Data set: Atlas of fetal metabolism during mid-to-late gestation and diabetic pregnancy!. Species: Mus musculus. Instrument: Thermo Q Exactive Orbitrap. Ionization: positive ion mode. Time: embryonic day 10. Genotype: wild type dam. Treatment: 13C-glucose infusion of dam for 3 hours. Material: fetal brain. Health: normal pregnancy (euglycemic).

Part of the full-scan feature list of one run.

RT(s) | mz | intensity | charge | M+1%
403 | 256.1651 | 1.4e5 | - | -
403 | 199.0364 | 1.1e5 | - | -
403 | 289.0483 | 9.8e4 | - | -
403 | 202.0709 | 9.7e4 | - | -
403 | 413.0964 | 6.9e4 | - | -
403 | 230.0418 | 6.0e4 | - | -
403 | 718.0203 | 5.5e4 | - | -
403 | 401.1757 | 5.3e4 | - | -
403 | 212.1083 | 5.1e4 | - | -
403 | 183.0434 | 4.9e4 | - | -
403 | 318.9382 | 4.8e4 | - | -
403 | 213.0153 | 4.7e4 | - | -
403 | 716.0233 | 4.6e4 | - | -
403 | 203.0912 | 4.3e4 | - | -
403 | 212.0656 | 4.3e4 | - | -
403 | 307.0587 | 4.2e4 | - | -
403 | 244.1175 | 3.7e4 | - | -
403 | 332.0742 | 3.2e4 | - | -
403 | 184.0602 | 3.1e4 | - | -
403 | 176.1279 | 3.1e4 | - | -
403 | 242.1229 | 3.1e4 | - | -
403 | 169.0354 | 2.9e4 | - | -
403 | 380.1111 | 2.8e4 | - | -
403 | 669.1783 | 2.8e4 | - | -
403 | 172.0964 | 2.6e4 | - | -
403 | 218.1018 | 2.6e4 | - | -
403 | 163.0712 | 2.5e4 | - | -
403 | 254.0691 | 2.4e4 | - | -
403 | 167.0701 | 2.3e4 | - | -
403 | 272.1335 | 2.2e4 | - | -
403 | 167.0483 | 2.1e4 | - | -
403 | 408.1426 | 1.9e4 | - | -
403 | 248.1123 | 1.9e4 | - | -
403 | 188.0917 | 1.6e4 | - | -
403 | 150.0759 | 1.5e4 | - | -
403 | 224.1279 | 1.4e4 | - | -
403 | 392.1105 | 1.2e4 | - | -
406 | 212.1262 | 2.0e5 | - | -
406 | 148.0967 | 1.8e5 | - | -
406 | 304.0858 | 1.0e5 | - | -
406 | 312.9862 | 6.9e4 | - | -
406 | 102.1281 | 6.5e4 | - | -
406 | 360.1393 | 5.8e4 | - | -
406 | 269.9758 | 5.5e4 | - | -
406 | 350.1019 | 4.6e4 | - | -
406 | 391.9599 | 4.3e4 | - | -
406 | 129.0546 | 3.8e4 | - | -
406 | 194.0094 | 3.7e4 | - | -
406 | 196.0066 | 3.7e4 | - | -
406 | 188.1029 | 2.7e4 | - | -
406 | 209.9870 | 2.6e4 | - | -
406 | 303.0896 | 2.6e4 | - | -
406 | 129.0406 | 2.1e4 | - | -
406 | 190.0820 | 2.1e4 | - | -
406 | 145.0494 | 1.9e4 | - | -
406 | 401.2467 | 1.6e4 | - | -
406 | 348.0695 | 1.6e4 | - | -
406 | 182.0329 | 1.5e4 | - | -
409 | 212.1773 | 1.8e5 | - | -
409 | 165.0756 | 1.0e5 | - | -
409 | 338.0495 | 9.9e4 | - | -
409 | 707.0743 | 9.8e4 | - | -
409 | 120.0781 | 8.4e4 | - | -
409 | 340.0466 | 8.4e4 | - | -
409 | 721.0535 | 7.2e4 | - | -
409 | 206.1331 | 6.5e4 | - | -
409 | 236.0054 | 5.9e4 | - | -
409 | 186.0963 | 5.7e4 | - | -
409 | 336.0523 | 5.5e4 | - | -
409 | 147.0650 | 5.2e4 | - | -
409 | 179.0403 | 4.9e4 | - | -
409 | 177.0433 | 4.8e4 | - | -
409 | 212.0520 | 4.8e4 | - | -
409 | 79.2290 | 4.7e4 | - | -
409 | 212.0782 | 4.4e4 | - | -
409 | 205.1181 | 4.3e4 | - | -
409 | 446.0530 | 4.1e4 | - | -
409 | 79.0071 | 3.9e4 | - | -
409 | 873.0724 | 3.9e4 | - | -
409 | 552.0590 | 3.8e4 | - | -
409 | 79.4509 | 3.7e4 | - | -
409 | 285.0464 | 3.7e4 | - | -
409 | 444.0557 | 3.7e4 | - | -
409 | 499.0555 | 3.5e4 | - | -
409 | 875.0698 | 3.5e4 | - | -
409 | 554.0554 | 3.4e4 | - | -
409 | 226.1081 | 3.3e4 | - | -
409 | 228.0713 | 3.2e4 | - | -
409 | 551.0603 | 2.8e4 | - | -
409 | 283.0493 | 2.5e4 | - | -
409 | 138.9063 | 2.4e4 | - | -
409 | 497.0584 | 2.3e4 | - | -
409 | 198.0105 | 2.0e4 | - | -
409 | 198.1122 | 1.9e4 | - | -
412 | 210.0607 | 2.1e5 | - | -
412 | 212.0866 | 2.0e5 | - | -
412 | 212.0103 | 2.0e5 | - | -
412 | 212.0842 | 1.9e5 | - | -
412 | 76.0399 | 1.8e5 | - | -
412 | 120.0798 | 1.8e5 | - | -
412 | 310.1126 | 1.5e5 | - | -
412 | 308.0903 | 1.4e5 | - | -
412 | 231.0971 | 1.4e5 | 1 | 13
412 | 228.1074 | 1.2e5 | 1 | 21
412 | 178.0708 | 1.2e5 | - | -
412 | 276.1909 | 1.2e5 | - | -
412 | 192.0501 | 1.1e5 | - | -
412 | 274.0914 | 1.0e5 | - | -
412 | 292.1022 | 7.9e4 | - | -
412 | 198.0427 | 7.5e4 | - | -
412 | 210.0969 | 6.6e4 | - | -
412 | 212.1354 | 6.1e4 | - | -
412 | 80.9484 | 4.4e4 | - | -
412 | 220.0636 | 3.8e4 | - | -
412 | 342.0435 | 3.7e4 | - | -
412 | 187.0598 | 3.4e4 | - | -
412 | 231.1167 | 3.1e4 | - | -
412 | 156.9839 | 3.0e4 | - | -
412 | 84.0449 | 3.0e4 | - | -
412 | 208.0449 | 2.9e4 | - | -
412 | 448.0491 | 2.9e4 | - | -
412 | 313.1228 | 2.8e4 | - | -
412 | 192.0653 | 2.7e4 | - | -
412 | 111.0443 | 2.5e4 | - | -
412 | 206.1022 | 2.4e4 | - | -
412 | 173.0807 | 2.3e4 | - | -
412 | 376.3413 | 2.2e4 | - | -
412 | 309.1285 | 2.1e4 | - | -
412 | 126.0526 | 1.9e4 | - | -
412 | 152.9829 | 1.8e4 | - | -
412 | 232.1197 | 1.7e4 | - | -
412 | 219.0972 | 1.6e4 | - | -
412 | 156.1018 | 1.4e4 | - | -
412 | 660.0617 | 1.3e4 | - | -
416 | 223.0808 | 2.2e5 | - | -
416 | 158.1538 | 1.8e5 | 1 | 13
416 | 193.0946 | 1.6e5 | - | -
416 | 181.0330 | 1.4e5 | - | -
416 | 204.1172 | 1.0e5 | - | -
416 | 148.0602 | 8.6e4 | - | -
416 | 121.0627 | 7.5e4 | - | -
416 | 364.1161 | 6.4e4 | - | -
416 | 209.0686 | 6.2e4 | - | -
416 | 161.0919 | 5.9e4 | - | -
416 | 135.0665 | 5.7e4 | - | -
416 | 228.1227 | 5.0e4 | - | -
416 | 144.0653 | 4.8e4 | - | -
416 | 176.0915 | 4.5e4 | - | -
416 | 201.1074 | 4.4e4 | - | -
416 | 245.1128 | 4.3e4 | - | -
416 | 174.0397 | 3.5e4 | - | -
416 | 246.1332 | 3.2e4 | - | -
416 | 168.0687 | 3.0e4 | - | -
416 | 118.1228 | 2.8e4 | - | -
416 | 232.0425 | 2.5e4 | - | -
416 | 278.0183 | 2.5e4 | - | -
416 | 234.0969 | 2.3e4 | - | -
416 | 233.1128 | 2.3e4 | - | -
416 | 186.1065 | 2.2e4 | - | -
416 | 260.1712 | 2.1e4 | - | -
416 | 199.1690 | 2.1e4 | - | -
416 | 104.0594 | 2.0e4 | - | -
416 | 168.9604 | 2.0e4 | - | -
416 | 209.0768 | 1.8e4 | - | -
416 | 189.1133 | 1.5e4 | - | -
419 | 120.0815 | 1.3e5 | - | -
419 | 439.0638 | 1.1e5 | - | -
419 | 406.1311 | 9.3e4 | - | -
419 | 203.0523 | 8.5e4 | - | -
419 | 219.1336 | 8.1e4 | - | -
419 | 86.0605 | 6.4e4 | - | -
419 | 332.0904 | 5.5e4 | - | -
419 | 405.0678 | 4.8e4 | - | -
419 | 212.0740 | 4.7e4 | - | -
419 | 164.0916 | 3.9e4 | - | -
419 | 346.1056 | 3.3e4 | - | -
419 | 442.0574 | 3.3e4 | - | -
419 | 189.0867 | 2.6e4 | - | -
419 | 166.0860 | 2.0e4 | - | -
422 | 258.0741 | 1.3e5 | - | -
422 | 174.0872 | 1.1e5 | - | -
422 | 258.0438 | 7.3e4 | - | -
422 | 247.1397 | 6.9e4 | - | -
422 | 414.0634 | 6.7e4 | - | -
422 | 192.1591 | 5.3e4 | - | -
422 | 385.1529 | 4.4e4 | - | -
422 | 146.1649 | 4.3e4 | - | -
422 | 330.1692 | 3.8e4 | - | -
422 | 186.1488 | 2.2e4 | - | -
425 | 258.0499 | 2.0e5 | - | -
425 | 258.1318 | 1.9e5 | - | -
425 | 104.1073 | 1.6e5 | - | -
425 | 269.0939 | 9.7e4 | - | -
425 | 343.1528 | 8.7e4 | - | -
425 | 250.1498 | 2.4e4 | - | -
428 | 98.9836 | 1.0e5 | - | -
428 | 245.0800 | 1.0e5 | - | -
428 | 86.0961 | 9.9e4 | - | -
428 | 114.0551 | 2.5e4 | - | -
431 | 258.0871 | 2.1e5 | - | -
431 | 283.1094 | 1.6e5 | - | -
431 | 106.0865 | 1.3e5 | - | -
431 | 261.6047 | 1.0e5 | - | -
431 | 71.0729 | 8.7e4 | - | -
431 | 318.0761 | 4.0e4 | - | -
431 | 71.0716 | 3.3e4 | - | -
434 | 104.1074 | 1.6e5 | - | -
434 | 773.0756 | 1.6e5 | - | -
434 | 398.0322 | 1.3e5 | - | -
434 | 523.0467 | 1.3e5 | - | -
434 | 72.0556 | 7.6e4 | - | -
437 | 590.1122 | 2.1e5 | 1 | 26
437 | 132.0888 | 1.9e5 | - | -
437 | 715.1259 | 1.6e5 | 1 | 34
437 | 126.0605 | 1.3e5 | - | -
437 | 468.1075 | 9.7e4 | - | -
437 | 90.0652 | 5.5e4 | - | -
440 | 593.1211 | 8.6e4 | - | -
440 | 126.0124 | 7.6e4 | - | -
440 | 405.2079 | 7.4e4 | - | -
440 | 840.1398 | 4.5e4 | - | -
440 | 93.0557 | 3.9e4 | - | -
440 | 93.0414 | 2.4e4 | - | -
443 | 393.0768 | 1.0e5 | - | -
443 | 90.0777 | 9.5e4 | - | -
443 | 518.0910 | 9.2e4 | - | -
443 | 378.0457 | 6.0e4 | - | -
447 | 127.0213 | 2.2e5 | - | -
447 | 129.0658 | 2.1e5 | - | -
447 | 126.0080 | 1.7e5 | - | -
447 | 127.0195 | 8.9e4 | - | -
447 | 217.1291 | 8.3e4 | - | -
447 | 90.0648 | 6.6e4 | - | -
447 | 110.0073 | 5.3e4 | - | -
447 | 90.0323 | 5.3e4 | - | -
447 | 860.1125 | 4.7e4 | - | -
447 | 311.1229 | 4.4e4 | - | -
447 | 90.0471 | 4.3e4 | - | -
447 | 111.0749 | 3.5e4 | - | -
450 | 126.0070 | 2.1e5 | - | -
450 | 147.0513 | 1.4e5 | - | -
450 | 334.0659 | 9.6e4 | 2 | 66
450 | 735.0983 | 8.0e4 | - | -
450 | 156.0240 | 7.7e4 | - | -
450 | 351.0795 | 7.3e4 | - | -
450 | 126.0406 | 7.2e4 | - | -
450 | 204.0862 | 6.4e4 | - | -
450 | 198.0757 | 6.2e4 | - | -
450 | 225.1228 | 6.0e4 | - | -
450 | 130.0335 | 5.4e4 | - | -
450 | 189.1229 | 3.5e4 | - | -
450 | 246.0214 | 3.3e4 | - | -
453 | 123.0554 | 1.8e5 | - | -
453 | 101.0713 | 1.5e5 | - | -
453 | 485.0698 | 1.5e5 | - | -
453 | 789.1283 | 1.2e5 | - | -
453 | 610.0842 | 1.1e5 | - | -
453 | 669.1316 | 1.1e5 | 1 | 39
453 | 156.1279 | 1.0e5 | - | -
453 | 136.0613 | 7.8e4 | - | -
453 | 92.0169 | 7.8e4 | - | -
453 | 335.0691 | 6.0e4 | - | -
453 | 559.1565 | 6.0e4 | - | -
453 | 353.0860 | 5.7e4 | - | -
453 | 335.5708 | 5.1e4 | - | -
453 | 508.1038 | 4.7e4 | - | -
453 | 757.0801 | 3.7e4 | - | -
453 | 131.0471 | 3.3e4 | - | -
453 | 252.1436 | 2.2e4 | - | -
456 | 293.1447 | 1.8e5 | 1 | 29
456 | 147.0840 | 1.3e5 | - | -
456 | 156.0559 | 1.2e5 | - | -
456 | 152.0930 | 1.0e5 | - | -
456 | 258.0750 | 1.0e5 | - | -
456 | 321.1141 | 9.9e4 | - | -
456 | 212.0869 | 9.0e4 | - | -
456 | 522.1191 | 6.3e4 | - | -
456 | 914.1429 | 4.6e4 | - | -
456 | 542.0673 | 4.3e4 | - | -
456 | 360.0556 | 4.3e4 | - | -
456 | 257.1491 | 2.2e4 | - | -
456 | 212.1165 | 2.0e4 | - | -
459 | 190.1182 | 2.0e5 | - | -
459 | 146.0922 | 1.7e5 | - | -
459 | 473.1187 | 1.6e5 | - | -
459 | 147.1007 | 1.3e5 | - | -
459 | 157.0737 | 1.3e5 | - | -
459 | 147.0647 | 1.2e5 | - | -
459 | 212.0614 | 1.2e5 | - | -
459 | 171.0762 | 1.0e5 | - | -
459 | 147.0900 | 1.0e5 | - | -
459 | 212.0841 | 9.3e4 | - | -
459 | 161.1280 | 5.6e4 | - | -
459 | 87.0557 | 4.7e4 | - | -
459 | 367.1496 | 4.4e4 | - | -
459 | 116.0344 | 4.0e4 | - | -
459 | 163.0611 | 3.4e4 | - | -
459 | 112.0507 | 3.0e4 | - | -
459 | 74.0970 | 2.2e4 | - | -
459 | 160.1332 | 2.1e4 | - | -
459 | 89.1078 | 2.1e4 | - | -
459 | 124.0968 | 2.0e4 | - | -
462 | 220.0812 | 1.0e5 | - | -
462 | 156.0536 | 9.8e4 | - | -
462 | 169.0580 | 9.2e4 | - | -
462 | 146.1652 | 5.2e4 | - | -
462 | 204.1339 | 4.9e4 | - | -
462 | 323.1441 | 4.5e4 | - | -
462 | 313.1748 | 3.6e4 | - | -
462 | 344.1476 | 3.6e4 | - | -
462 | 217.1067 | 3.1e4 | - | -
462 | 212.1367 | 3.0e4 | - | -
462 | 221.0845 | 2.9e4 | - | -
465 | 433.1048 | 1.7e5 | - | -
465 | 219.0972 | 1.3e5 | - | -
465 | 155.0424 | 1.2e5 | - | -
465 | 156.0979 | 1.0e5 | - | -
465 | 245.1127 | 3.9e4 | - | -
468 | 87.0445 | 1.8e5 | - | -
468 | 519.1781 | 1.5e5 | - | -
468 | 86.0605 | 1.3e5 | - | -
468 | 616.1732 | 1.3e5 | 1 | 35
468 | 84.0443 | 8.9e4 | - | -
468 | 346.0460 | 7.1e4 | - | -
468 | 265.0231 | 6.5e4 | - | -
468 | 107.0809 | 5.8e4 | - | -
468 | 301.1423 | 5.5e4 | - | -
468 | 192.0772 | 4.5e4 | - | -
468 | 298.0963 | 2.8e4 | - | -
471 | 148.1073 | 1.4e5 | - | -
471 | 184.0322 | 1.1e5 | - | -
471 | 629.2510 | 9.6e4 | - | -
471 | 359.1471 | 8.8e4 | - | -
471 | 360.1494 | 8.8e4 | - | -
474 | 513.1384 | 1.8e5 | 1 | 31
474 | 421.1105 | 1.1e5 | - | -
474 | 104.0620 | 6.0e4 | - | -
474 | 264.0541 | 4.6e4 | - | -
477 | 148.0119 | 2.1e5 | - | -
477 | 86.0962 | 1.6e5 | - | -
477 | 355.1142 | 9.2e4 | - | -
477 | 203.1140 | 9.0e4 | - | -
477 | 80.9732 | 8.8e4 | - | -
477 | 242.1260 | 8.5e4 | - | -
477 | 184.2809 | 8.3e4 | - | -
477 | 103.0586 | 6.5e4 | - | -
477 | 149.0151 | 6.1e4 | - | -
477 | 152.0707 | 6.0e4 | - | -
477 | 148.0375 | 5.6e4 | - | -
477 | 150.1158 | 5.2e4 | - | -
477 | 97.9916 | 4.5e4 | - | -
480 | 102.0552 | 1.9e5 | - | -
480 | 149.0574 | 1.4e5 | - | -
480 | 91.7837 | 1.1e5 | - | -
480 | 339.1070 | 1.1e5 | - | -
480 | 148.0408 | 1.1e5 | - | -
480 | 104.1067 | 7.5e4 | - | -
480 | 98.9813 | 6.5e4 | - | -
480 | 469.6594 | 6.3e4 | - | -
480 | 154.0440 | 6.1e4 | - | -
480 | 674.2200 | 5.6e4 | - | -
480 | 417.1418 | 5.0e4 | - | -
480 | 149.1120 | 4.5e4 | - | -
483 | 148.0662 | 1.8e5 | - | -
483 | 148.1086 | 1.7e5 | - | -
483 | 246.0790 | 1.0e5 | - | -
483 | 71.0729 | 1.0e5 | - | -
483 | 386.1115 | 8.6e4 | - | -
483 | 150.0180 | 6.7e4 | - | -
483 | 104.1060 | 6.2e4 | - | -
483 | 422.2040 | 5.7e4 | - | -
483 | 148.0425 | 5.6e4 | - | -
483 | 175.1081 | 5.5e4 | - | -
483 | 377.1495 | 5.5e4 | - | -
483 | 148.0849 | 5.1e4 | - | -
483 | 71.0715 | 3.4e4 | - | -
486 | 297.5878 | 2.2e5 | - | -
486 | 168.0435 | 1.8e5 | - | -
486 | 378.1228 | 1.8e5 | - | -
486 | 136.0508 | 1.6e5 | - | -
486 | 264.0470 | 1.1e5 | - | -
486 | 351.1093 | 7.0e4 | - | -
486 | 390.1016 | 5.6e4 | - | -
486 | 135.0665 | 3.3e4 | - | -
490 | 402.1539 | 1.8e5 | - | -
490 | 162.1299 | 9.5e4 | - | -
490 | 162.0532 | 6.4e4 | - | -
490 | 307.5747 | 6.4e4 | - | -
490 | 359.1678 | 5.9e4 | - | -
490 | 473.1366 | 4.2e4 | - | -
493 | 158.0445 | 2.2e5 | - | -
493 | 404.1606 | 1.6e5 | 1 | 24
493 | 159.0761 | 1.4e5 | - | -
493 | 381.1024 | 1.2e5 | - | -
493 | 137.0547 | 1.2e5 | - | -
493 | 403.1569 | 1.0e5 | - | -
493 | 345.1417 | 6.9e4 | - | -
493 | 284.0320 | 6.5e4 | - | -
493 | 88.0398 | 5.0e4 | - | -
493 | 98.0603 | 3.7e4 | - | -
